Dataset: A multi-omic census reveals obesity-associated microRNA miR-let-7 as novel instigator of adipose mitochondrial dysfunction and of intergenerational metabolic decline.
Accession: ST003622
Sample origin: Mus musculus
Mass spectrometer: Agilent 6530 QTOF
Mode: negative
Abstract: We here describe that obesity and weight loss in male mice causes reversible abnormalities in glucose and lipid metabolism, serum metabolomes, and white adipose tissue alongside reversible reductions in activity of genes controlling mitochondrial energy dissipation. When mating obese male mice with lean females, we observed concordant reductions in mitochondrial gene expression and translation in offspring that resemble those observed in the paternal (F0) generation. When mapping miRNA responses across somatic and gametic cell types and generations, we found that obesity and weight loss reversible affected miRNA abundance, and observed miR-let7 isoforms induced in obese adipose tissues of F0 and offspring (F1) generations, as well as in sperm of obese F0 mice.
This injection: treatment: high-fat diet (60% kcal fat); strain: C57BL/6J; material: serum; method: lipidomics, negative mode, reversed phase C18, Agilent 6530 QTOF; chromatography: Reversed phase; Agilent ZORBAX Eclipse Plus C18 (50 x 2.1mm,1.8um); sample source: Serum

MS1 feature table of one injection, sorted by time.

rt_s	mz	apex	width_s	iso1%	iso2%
142	383.220	2.6e3	6	30	-
142	265.214	2.1e3	6	-	-
142	256.236	2.2e3	13	-	-
142	555.336	1.2e3	14	-	-
143	300.009	1.3e3	25	-	-
143	217.121	2.2e3	13	-	-
143	475.206	1.5e3	4	-	-
144	422.141	1.7e3	20	-	-
144	195.085	1.3e3	18	-	-
144	232.974	1.7e3	27	-	-
145	578.331	1.2e3	2	-	-
145	358.999	1.1e3	11	-	-
145	155.000	1.8e3	11	-	-
145	375.183	1.1e3	6	-	-
146	585.347	1.4e3	14	43	-
146	663.230	1.3e3	10	-	-
146	403.119	1.2e3	25	-	-
146	448.174	1.2e3	18	-	-
146	632.358	1.2e3	8	-	-
146	739.218	1.1e3	8	-	-
146	423.147	1.9e3	47	29	-
146	630.315	1.5e3	8	-	-
146	171.097	1.3e3	18	-	-
147	549.307	3.6e3	9	-	-
147	411.206	3.2e3	9	30	-
147	338.195	2.8e3	5	-	-
147	523.260	2.4e3	6	-	-
147	551.286	2.1e3	8	-	-
147	365.229	1.7e3	9	30	-
147	693.427	1.4e3	5	50	-
147	171.101	1.3e3	4	-	-
147	395.237	1.2e3	6	-	-
147	549.310	3.8e3	8	-	-
147	391.259	3.3e3	7	-	-
147	338.200	2.4e3	8	-	-
147	611.424	2.2e3	5	42	-
147	657.215	2.1e3	9	41	-
147	578.324	2.0e3	7	29	-
147	806.437	1.9e3	8	80	41
147	639.403	1.9e3	7	-	-
147	365.234	1.8e3	4	28	-
147	321.203	1.5e3	11	-	-
147	471.191	1.4e3	7	-	-
148	493.208	3.3e3	7	27	20
148	529.422	3.1e3	5	42	-
148	581.229	2.5e3	10	-	-
148	575.211	2.2e3	8	-	-
148	533.290	2.0e3	8	-	-
148	311.169	1.9e3	15	-	-
148	500.221	1.6e3	7	-	-
148	219.004	1.5e3	4	-	-
148	234.974	1.3e3	14	-	-
148	469.300	1.1e3	7	-	-
148	601.279	3.1e3	10	-	-
148	711.313	2.4e3	8	-	-
148	741.507	2.4e3	6	47	-
148	953.596	2.1e3	6	71	40
148	441.246	1.6e3	13	-	-
148	563.289	1.2e3	11	58	-
148	525.262	1.1e3	5	-	-
149	389.192	3.6e3	8	27	-
149	321.207	1.4e3	6	-	-
149	1174.220	1.3e3	8	-	-
150	602.288	1.3e3	7	-	-
150	393.258	1.3e3	6	-	-
150	339.197	1.2e3	11	-	-
151	655.419	2.7e3	7	55	-
151	101.001	2.2e3	34	-	-
151	464.312	1.7e3	8	-	-
151	283.032	1.4e3	7	-	-
154	448.172	1.2e3	4	-	-
155	307.225	1.7e3	6	-	-
156	181.070	1.5e3	15	-	-
156	146.969	1.4e3	5	-	-
156	537.379	1.2e3	6	-	-
156	340.125	1.2e3	4	-	-
157	541.317	1.2e3	6	-	-
157	197.049	1.6e3	24	-	-
157	335.033	1.3e3	26	-	-
158	291.202	1.6e3	4	-	-
158	468.314	1.2e3	5	-	-
158	225.003	2.1e3	17	-	-
158	155.001	1.5e3	14	-	-
158	485.274	1.1e3	11	-	-
159	353.200	3.0e3	46	-	-
159	323.218	2.9e3	6	32	-
159	620.995	1.4e3	4	-	-
159	340.122	1.2e3	7	-	-
159	221.014	1.2e3	4	-	-
159	499.173	3.7e3	9	-	-
159	253.032	1.2e3	10	-	-
160	381.230	1.5e3	18	-	-
160	294.179	1.2e3	27	-	-
160	397.226	2.1e3	34	-	-
160	217.121	2.1e3	15	-	-
160	311.167	1.5e3	34	-	-
161	752.510	3.6e3	6	50	26
161	545.014	2.6e3	50	-	-
161	325.185	1.3e3	6	-	-
161	337.222	1.9e3	3	-	-
